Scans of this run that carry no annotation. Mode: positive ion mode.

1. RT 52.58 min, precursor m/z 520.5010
252.265, 13; 264.265, 100; 282.275, 20

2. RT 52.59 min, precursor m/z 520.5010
264.272, 45; 265.102, 5; 282.267, 13; 307.833, 4; 502.540, 100; 503.190, 4; 505.206, 4

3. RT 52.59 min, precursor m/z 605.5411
93.069, 13; 95.084, 100; 96.088, 6; 97.100, 44; 107.084, 12; 109.100, 64; 111.115, 17; 121.100, 27; 123.115, 29; 135.115, 24; 137.131, 11; 149.131, 12; 163.146, 5; 293.279, 5; 605.547, 18

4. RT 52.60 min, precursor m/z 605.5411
135.096, 7; 149.120, 11; 239.130, 23; 251.141, 8; 264.263, 9; 265.194, 69; 266.281, 11; 267.288, 28; 268.333, 10; 275.268, 19; 293.244, 100; 320.324, 15; 321.227, 25; 331.305, 8; 341.289, 10; 349.378, 44; 531.510, 37; 549.472, 19

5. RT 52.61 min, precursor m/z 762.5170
184.071, 100; 185.075, 12; 186.075, 5; 577.511, 15

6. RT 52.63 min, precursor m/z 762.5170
184.048, 100; 184.974, 16; 343.075, 8; 478.329, 7; 504.365, 8; 506.316, 12; 507.291, 7; 577.568, 100; 621.554, 49; 639.721, 16; 664.530, 16; 701.748, 29; 703.552, 73; 719.581, 87; 725.714, 7; 732.937, 8; 744.423, 57; 745.289, 10

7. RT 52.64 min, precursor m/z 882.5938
172.081, 79; 183.998, 45; 363.908, 28; 383.683, 23; 464.108, 48; 576.274, 24; 580.320, 23; 583.961, 56; 590.776, 100; 594.117, 21; 597.715, 21; 627.542, 59; 779.807, 24; 823.778, 49; 851.075, 57; 853.965, 36; 858.247, 27; 865.004, 47

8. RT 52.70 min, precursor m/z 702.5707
382.457, 26; 397.934, 100; 407.492, 27; 410.041, 29; 420.970, 64; 479.203, 30; 527.868, 19; 556.117, 39; 557.560, 21; 591.086, 29; 621.078, 19; 643.046, 41; 649.930, 23; 660.123, 27; 679.406, 18; 694.049, 24

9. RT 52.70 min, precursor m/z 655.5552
91.053, 44; 93.069, 35; 95.084, 73; 97.100, 28; 105.069, 34; 107.084, 22; 109.100, 46; 111.115, 14; 119.084, 46; 121.100, 23; 123.115, 23; 131.084, 21; 133.099, 33; 135.115, 17; 145.099, 13; 147.115, 18; 203.177, 21; 655.557, 100

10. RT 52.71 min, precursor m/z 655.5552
145.027, 13; 171.064, 10; 175.138, 12; 185.061, 12; 187.178, 11; 201.151, 11; 203.183, 27; 215.209, 23; 229.231, 10; 241.246, 12; 267.199, 16; 297.284, 31; 315.237, 20; 341.298, 83; 353.291, 14; 371.300, 100; 563.631, 11; 581.562, 13

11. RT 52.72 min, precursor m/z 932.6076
309.338, 37; 333.196, 33; 395.270, 57; 515.720, 34; 564.444, 33; 568.289, 30; 573.460, 55; 676.413, 61; 691.699, 40; 749.417, 45; 831.730, 34; 836.199, 68; 872.425, 58; 873.899, 100; 874.651, 69; 878.116, 32; 897.942, 65; 915.686, 44

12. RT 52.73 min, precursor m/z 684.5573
252.265, 14; 253.269, 14; 264.265, 95; 265.269, 100; 266.272, 34; 282.275, 9; 283.279, 13; 284.282, 4

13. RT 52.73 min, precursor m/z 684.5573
247.263, 4; 264.312, 60; 265.215, 67; 266.329, 23; 429.277, 5; 446.364, 8; 491.572, 5; 503.615, 55; 504.502, 100; 505.449, 13; 506.660, 13; 520.555, 10; 521.592, 16; 522.600, 26; 667.221, 6

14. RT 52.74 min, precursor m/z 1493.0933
732.588, 75; 733.582, 56; 734.605, 29; 746.646, 11; 747.651, 10; 748.607, 4; 758.662, 28; 759.652, 65; 760.613, 100; 761.594, 23; 772.620, 4; 773.647, 9; 774.624, 14; 943.671, 6; 1433.217, 5

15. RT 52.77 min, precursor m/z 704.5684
153.095, 23; 184.077, 100; 245.120, 21; 254.055, 26; 468.830, 36; 488.370, 21; 492.982, 35; 593.398, 20; 627.652, 41; 629.386, 19; 653.785, 29

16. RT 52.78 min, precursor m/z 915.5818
371.273, 8; 655.547, 100; 732.611, 33

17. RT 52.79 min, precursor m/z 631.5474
93.069, 7; 95.084, 17; 96.088, 4; 97.100, 6; 107.084, 7; 109.100, 12; 110.103, 3; 111.116, 4; 121.100, 9; 123.115, 7; 135.115, 7; 137.131, 3; 205.192, 5; 206.196, 5; 341.301, 21; 342.304, 42; 343.307, 28; 631.551, 100

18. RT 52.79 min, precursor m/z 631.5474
272.266, 8; 341.290, 65; 342.261, 100; 343.366, 75; 631.552, 8

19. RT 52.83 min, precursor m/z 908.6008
360.270, 24; 387.954, 39; 389.030, 24; 476.419, 21; 495.707, 33; 550.130, 24; 628.247, 28; 648.641, 25; 657.903, 20; 702.098, 25; 715.744, 72; 768.604, 63; 775.555, 54; 821.562, 30; 849.626, 92; 872.710, 26; 884.257, 100; 891.723, 30

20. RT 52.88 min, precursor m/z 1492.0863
732.560, 83; 733.567, 92; 734.653, 23; 746.549, 11; 747.574, 11; 758.661, 74; 759.588, 100; 760.564, 33; 772.659, 9; 773.670, 16; 774.490, 5; 916.582, 7; 941.711, 5; 942.637, 5; 1432.157, 10; 1433.125, 5

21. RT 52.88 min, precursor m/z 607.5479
93.069, 9; 95.085, 79; 96.088, 29; 97.100, 40; 98.104, 13; 109.100, 49; 110.103, 23; 111.116, 15; 121.100, 21; 122.103, 12; 123.115, 21; 124.119, 10; 135.115, 20; 136.118, 11; 149.131, 9; 265.249, 9; 266.252, 11; 607.549, 100

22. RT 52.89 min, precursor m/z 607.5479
137.080, 19; 151.122, 9; 152.079, 12; 153.167, 9; 163.198, 7; 165.172, 7; 247.275, 8; 248.305, 26; 265.236, 71; 266.233, 100; 267.328, 72; 268.295, 39; 294.364, 10; 321.360, 12; 322.300, 17; 323.354, 20; 533.599, 22; 551.650, 16

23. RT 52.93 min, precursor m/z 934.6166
286.871, 17; 322.210, 7; 351.141, 9; 419.259, 7; 597.270, 12; 622.038, 15; 629.633, 100; 633.445, 8; 645.595, 12; 670.455, 9; 685.524, 7; 696.959, 12; 699.609, 11; 816.713, 23; 859.510, 15; 860.374, 18; 891.760, 14; 916.757, 23

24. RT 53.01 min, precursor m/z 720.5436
184.035, 100; 217.079, 12; 219.979, 18; 242.006, 17; 272.830, 13; 311.791, 12; 393.317, 12; 464.287, 13; 482.786, 16; 492.147, 16; 501.253, 26; 505.539, 20; 596.599, 15; 661.546, 12; 670.845, 19; 675.130, 24; 679.405, 15; 692.638, 48

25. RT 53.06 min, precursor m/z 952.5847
369.255, 27; 404.798, 13; 534.525, 13; 562.319, 22; 573.549, 37; 574.261, 17; 596.478, 15; 605.705, 27; 612.725, 73; 628.138, 17; 692.637, 100; 704.596, 20; 710.977, 15; 758.711, 55; 773.709, 14; 834.884, 24; 933.909, 19; 934.867, 54

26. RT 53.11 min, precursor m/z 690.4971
184.177, 60; 217.277, 23; 227.235, 14; 247.304, 36; 254.717, 13; 265.237, 47; 323.339, 19; 372.413, 20; 373.931, 20; 384.182, 14; 406.359, 26; 471.402, 15; 549.671, 100; 629.696, 12; 630.661, 30; 631.440, 13; 670.399, 15; 674.789, 29

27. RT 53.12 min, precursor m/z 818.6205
184.081, 51; 186.122, 7; 273.747, 8; 379.318, 10; 460.431, 9; 520.380, 12; 534.518, 14; 606.545, 23; 633.810, 39; 638.455, 9; 650.828, 14; 665.689, 19; 714.955, 11; 760.709, 22; 775.593, 23; 800.742, 100; 802.552, 16; 818.613, 21

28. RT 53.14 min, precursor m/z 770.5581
183.965, 100; 184.897, 7; 219.235, 4; 291.785, 5; 350.256, 7; 496.599, 6; 552.523, 7; 646.612, 6; 672.531, 7; 711.626, 40

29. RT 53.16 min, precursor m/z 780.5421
146.980, 75; 184.071, 17; 575.496, 36; 597.477, 100; 721.469, 60; 780.542, 37

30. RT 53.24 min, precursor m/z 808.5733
184.048, 100; 185.084, 8; 265.084, 4; 313.942, 7; 324.135, 10; 391.952, 6; 469.971, 8; 504.360, 7; 520.319, 8; 522.470, 15; 558.517, 8; 578.664, 5; 625.476, 8; 626.340, 8; 628.559, 9; 658.554, 6; 750.152, 8; 791.148, 11

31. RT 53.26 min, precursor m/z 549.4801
93.069, 18; 95.084, 100; 97.064, 4; 97.100, 35; 107.084, 18; 109.100, 60; 111.116, 13; 121.100, 47; 123.115, 30; 135.115, 40; 137.131, 13; 149.130, 15; 153.125, 4; 163.145, 6; 219.208, 4; 237.218, 6; 549.479, 11

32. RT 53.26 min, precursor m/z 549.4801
125.089, 26; 135.146, 34; 188.230, 25; 211.192, 24; 219.161, 26; 239.216, 27; 268.292, 28; 285.195, 29; 327.966, 29; 405.718, 25; 432.150, 29; 475.282, 50; 493.298, 50; 498.854, 26; 504.410, 23; 525.290, 29; 526.202, 21; 531.618, 100

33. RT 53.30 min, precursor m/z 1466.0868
706.638, 18; 707.581, 15; 732.619, 89; 733.596, 100; 734.596, 16; 746.621, 13; 747.637, 14; 758.593, 15; 759.588, 21; 760.643, 6; 915.734, 5; 916.701, 6; 1406.131, 6

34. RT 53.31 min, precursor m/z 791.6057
184.030, 100; 185.083, 13; 231.745, 6; 390.891, 5; 480.857, 5; 539.989, 7; 552.584, 4; 612.661, 17; 614.740, 7; 748.468, 5; 774.623, 12

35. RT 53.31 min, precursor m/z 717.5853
184.069, 100; 186.195, 14; 224.012, 8; 356.753, 9; 364.144, 9; 439.900, 9; 459.046, 8; 508.572, 13; 535.656, 8; 561.553, 11; 592.470, 9; 599.651, 15; 624.135, 9; 686.233, 20; 688.328, 18; 698.267, 14; 704.735, 17; 711.923, 11

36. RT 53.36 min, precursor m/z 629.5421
93.069, 10; 95.084, 21; 97.100, 9; 107.084, 11; 109.100, 14; 111.115, 4; 119.084, 4; 121.100, 12; 123.115, 9; 135.115, 7; 137.131, 4; 163.146, 5; 205.192, 7; 267.265, 5; 271.239, 7; 341.301, 64; 395.311, 5; 629.542, 100

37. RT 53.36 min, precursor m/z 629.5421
267.285, 4; 271.265, 8; 289.219, 5; 339.385, 7; 341.287, 100; 342.231, 5; 345.301, 16

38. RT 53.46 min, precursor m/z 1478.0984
716.700, 4; 717.706, 9; 718.643, 17; 719.592, 12; 720.606, 84; 732.674, 6; 734.625, 10; 746.757, 7; 758.604, 100; 759.656, 18; 760.662, 10; 772.605, 15; 903.598, 4; 941.702, 7; 942.738, 13; 943.681, 6; 1419.111, 6

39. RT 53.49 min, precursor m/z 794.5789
184.116, 100; 207.951, 11; 319.380, 16; 486.308, 6; 504.460, 8; 611.569, 17; 612.609, 13; 613.681, 4; 614.778, 19; 626.722, 4; 632.718, 13; 653.719, 5; 735.606, 8; 736.633, 9; 758.986, 7; 771.175, 6; 776.805, 11

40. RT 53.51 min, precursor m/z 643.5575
91.053, 26; 93.069, 76; 95.085, 100; 97.100, 32; 105.069, 22; 107.084, 55; 109.100, 68; 111.116, 13; 119.084, 16; 121.100, 54; 123.115, 32; 131.084, 11; 133.100, 12; 135.115, 35; 137.131, 11; 149.130, 12; 191.177, 21; 643.556, 59

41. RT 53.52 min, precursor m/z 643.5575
145.116, 8; 159.071, 6; 173.153, 6; 187.165, 7; 189.159, 7; 191.179, 15; 203.179, 6; 205.212, 6; 219.099, 7; 267.287, 22; 285.206, 36; 303.271, 15; 341.371, 80; 353.406, 13; 359.317, 100; 551.581, 11; 569.549, 17; 587.560, 6

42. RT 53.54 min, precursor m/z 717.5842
184.034, 100; 576.550, 46; 699.645, 11

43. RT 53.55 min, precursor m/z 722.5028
91.053, 11; 93.069, 11; 95.085, 10; 105.069, 8; 107.084, 7; 117.069, 8; 119.084, 12; 121.100, 8; 129.053, 10; 131.084, 12; 133.100, 7; 145.099, 9; 146.980, 8; 184.071, 100; 185.074, 20; 266.281, 19; 359.254, 43; 364.257, 24

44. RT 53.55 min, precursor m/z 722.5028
184.002, 9; 359.230, 33; 362.220, 7; 364.232, 100; 598.493, 11; 704.589, 19

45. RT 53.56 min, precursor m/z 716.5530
184.113, 100; 244.936, 9; 343.133, 19; 459.731, 29; 511.356, 9; 615.309, 24; 630.415, 8; 643.597, 7; 659.518, 16; 669.529, 6; 682.580, 7; 691.255, 6; 702.692, 33; 705.486, 8

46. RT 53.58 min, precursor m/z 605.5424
93.069, 4; 95.084, 46; 97.100, 26; 107.084, 4; 109.100, 30; 111.115, 12; 121.100, 14; 123.115, 17; 135.115, 13; 137.131, 6; 149.130, 7; 151.146, 5; 163.146, 4; 165.162, 4; 247.239, 7; 265.249, 19; 267.265, 6; 605.542, 100

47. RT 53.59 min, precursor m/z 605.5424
135.131, 4; 137.081, 4; 149.056, 5; 151.145, 5; 165.084, 9; 247.166, 24; 249.148, 9; 265.191, 100; 266.275, 4; 267.183, 41; 321.237, 37; 531.530, 24; 549.515, 5

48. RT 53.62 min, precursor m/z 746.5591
184.003, 100; 418.924, 4; 465.464, 6; 503.343, 5; 504.204, 7; 509.746, 4; 622.648, 52; 623.511, 7; 637.176, 4

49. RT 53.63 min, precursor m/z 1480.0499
720.600, 91; 721.621, 85; 722.571, 8; 732.690, 5; 734.661, 11; 735.665, 10; 747.676, 5; 758.600, 99; 759.622, 100; 760.633, 11; 772.591, 15; 773.577, 13; 904.746, 8; 942.692, 7; 1420.154, 16

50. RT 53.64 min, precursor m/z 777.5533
184.071, 100; 185.074, 17; 355.276, 4; 478.321, 9; 502.325, 14; 575.485, 5; 584.387, 5; 668.842, 4

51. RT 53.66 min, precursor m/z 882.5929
104.106, 16; 184.071, 100; 308.001, 15; 308.062, 34; 478.324, 11; 502.324, 21; 540.420, 4; 651.033, 5; 690.416, 4; 822.475, 6

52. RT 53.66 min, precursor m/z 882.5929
204.833, 38; 267.093, 24; 308.146, 100; 322.909, 17; 336.934, 20; 360.869, 19; 552.415, 38; 560.197, 26; 564.244, 21; 585.193, 20; 636.197, 21; 650.028, 22; 673.178, 20; 686.450, 18; 710.132, 23; 730.032, 18; 801.694, 17; 840.482, 38

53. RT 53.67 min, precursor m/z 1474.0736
714.539, 14; 715.592, 18; 716.633, 100; 730.624, 12; 732.718, 13; 742.686, 17; 758.617, 78; 759.714, 20; 772.700, 16; 941.734, 6; 1415.097, 7

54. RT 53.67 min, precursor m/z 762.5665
124.998, 6; 184.071, 100; 185.074, 17; 186.075, 19

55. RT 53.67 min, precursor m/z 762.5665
184.009, 100; 184.997, 18; 185.973, 17; 187.080, 4; 577.541, 64; 621.636, 5; 703.468, 8; 744.650, 12

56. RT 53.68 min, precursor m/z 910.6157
178.042, 40; 198.255, 33; 282.213, 36; 364.203, 42; 530.370, 54; 571.774, 43; 603.055, 100; 629.072, 53; 645.956, 33; 651.559, 35; 695.780, 58; 745.010, 48; 750.017, 34; 813.529, 42; 845.275, 31; 851.674, 64; 853.881, 33; 898.912, 48

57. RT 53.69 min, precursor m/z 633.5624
93.069, 4; 95.084, 44; 96.088, 17; 97.100, 14; 98.103, 5; 107.084, 5; 109.100, 30; 110.103, 14; 111.115, 5; 121.100, 10; 122.103, 4; 123.115, 17; 124.119, 8; 135.115, 7; 136.118, 4; 137.130, 7; 292.267, 7; 633.564, 100

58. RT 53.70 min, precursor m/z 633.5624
136.111, 14; 165.098, 13; 177.163, 15; 178.209, 11; 249.305, 15; 267.244, 20; 268.323, 26; 274.313, 21; 291.303, 33; 292.299, 54; 293.348, 38; 341.279, 13; 342.372, 18; 347.405, 43; 348.365, 100; 349.296, 67; 559.577, 44; 577.459, 17

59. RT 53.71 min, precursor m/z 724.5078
359.378, 30; 360.272, 43; 361.251, 26; 363.696, 9; 364.325, 66; 365.266, 100; 366.258, 100; 438.270, 4; 577.666, 4; 600.592, 24; 626.610, 8; 665.519, 11; 704.580, 5; 705.818, 11; 706.664, 51

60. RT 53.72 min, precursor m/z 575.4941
93.069, 33; 95.085, 100; 97.100, 48; 107.084, 32; 109.100, 56; 111.116, 23; 121.100, 80; 123.115, 29; 135.115, 72; 137.131, 16; 149.131, 31; 153.125, 7; 163.146, 12; 219.208, 7; 237.218, 12; 247.239, 6; 265.249, 9; 575.496, 16

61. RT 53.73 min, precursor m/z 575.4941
135.070, 15; 149.179, 14; 151.158, 15; 203.242, 25; 237.242, 47; 239.254, 26; 255.183, 10; 265.286, 70; 266.317, 15; 283.355, 12; 293.351, 13; 313.318, 13; 319.386, 100; 427.157, 13; 435.316, 10; 501.513, 44; 529.316, 13; 561.257, 19

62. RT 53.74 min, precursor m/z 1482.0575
720.768, 37; 721.576, 68; 722.563, 80; 723.591, 26; 734.677, 16; 735.718, 19; 736.622, 20; 758.774, 34; 759.703, 100; 760.596, 83; 761.562, 44; 762.637, 15; 766.735, 11; 772.558, 13; 774.701, 12; 942.570, 13; 1421.962, 23; 1425.216, 8

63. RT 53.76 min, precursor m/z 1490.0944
731.902, 5; 732.619, 89; 746.609, 14; 758.619, 100; 772.692, 12; 915.743, 6; 941.608, 6; 1431.216, 5

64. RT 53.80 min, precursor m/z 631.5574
93.069, 9; 95.084, 65; 97.100, 18; 107.084, 8; 109.100, 42; 111.115, 10; 121.100, 17; 123.115, 25; 125.095, 5; 135.115, 13; 137.131, 12; 147.115, 5; 149.130, 5; 177.161, 5; 267.265, 7; 273.254, 5; 291.264, 9; 631.557, 100

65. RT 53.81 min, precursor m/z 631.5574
161.079, 9; 163.115, 11; 175.155, 14; 177.100, 12; 189.097, 15; 191.119, 12; 203.178, 11; 263.132, 12; 267.285, 33; 273.298, 26; 291.207, 53; 293.338, 17; 325.325, 9; 329.286, 10; 341.311, 38; 347.345, 100; 557.487, 29; 575.799, 12

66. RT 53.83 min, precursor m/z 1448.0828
690.559, 85; 691.637, 28; 704.608, 10; 705.631, 5; 758.582, 100; 759.584, 37; 772.601, 15; 773.593, 7; 941.619, 8; 1389.107, 4; 1390.128, 4

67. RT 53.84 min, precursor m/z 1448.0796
690.609, 87; 704.605, 11; 758.621, 100; 772.642, 16; 873.594, 5; 941.752, 7; 1389.204, 7

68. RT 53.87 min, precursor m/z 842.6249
184.007, 100; 184.987, 4; 187.195, 6; 369.367, 5; 427.807, 4; 557.348, 7; 575.604, 11; 603.450, 6; 654.722, 16; 657.684, 46; 729.394, 4; 782.580, 17; 783.516, 53; 784.546, 8; 824.795, 9

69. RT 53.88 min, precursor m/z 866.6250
198.904, 44; 265.046, 39; 402.770, 68; 437.172, 42; 439.297, 35; 473.240, 45; 484.781, 41; 519.818, 100; 576.581, 51; 588.250, 30; 697.171, 91; 705.734, 80; 733.276, 40; 734.836, 32; 801.677, 41; 805.008, 65; 809.564, 28; 825.773, 43

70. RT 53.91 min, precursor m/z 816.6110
184.222, 100; 265.847, 12; 309.252, 63; 334.416, 14; 452.888, 17; 512.469, 17; 520.046, 25; 570.610, 17; 578.650, 13; 631.644, 15; 633.586, 18; 675.517, 14; 718.768, 22; 732.880, 14; 754.994, 18; 757.698, 51; 794.504, 15; 798.805, 18

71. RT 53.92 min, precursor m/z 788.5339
184.071, 100; 185.074, 25; 186.075, 24; 603.525, 6; 729.472, 4

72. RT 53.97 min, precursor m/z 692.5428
184.106, 100; 185.115, 24; 186.142, 4; 452.317, 11; 480.327, 5; 481.436, 5

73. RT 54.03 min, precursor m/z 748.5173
184.003, 28; 359.252, 28; 388.245, 5; 390.283, 100; 563.577, 14; 623.597, 5; 624.513, 14; 730.630, 16

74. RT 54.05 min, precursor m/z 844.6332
184.055, 100; 185.058, 37; 260.325, 7; 264.198, 17; 367.325, 8; 410.192, 9; 473.354, 7; 520.449, 11; 557.638, 5; 562.339, 12; 603.619, 8; 631.617, 5; 637.468, 6; 655.536, 7; 657.665, 12; 659.598, 18; 785.634, 7; 786.930, 6

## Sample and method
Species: Homo sapiens
MS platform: LTQ Orbitrap Velos
Time: 24 h
Method: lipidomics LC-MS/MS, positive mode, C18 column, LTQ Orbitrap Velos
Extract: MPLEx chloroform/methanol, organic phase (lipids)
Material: cultured lung cells, lipid extract
Strain: Calu-3
Treatment: mock infection
Project: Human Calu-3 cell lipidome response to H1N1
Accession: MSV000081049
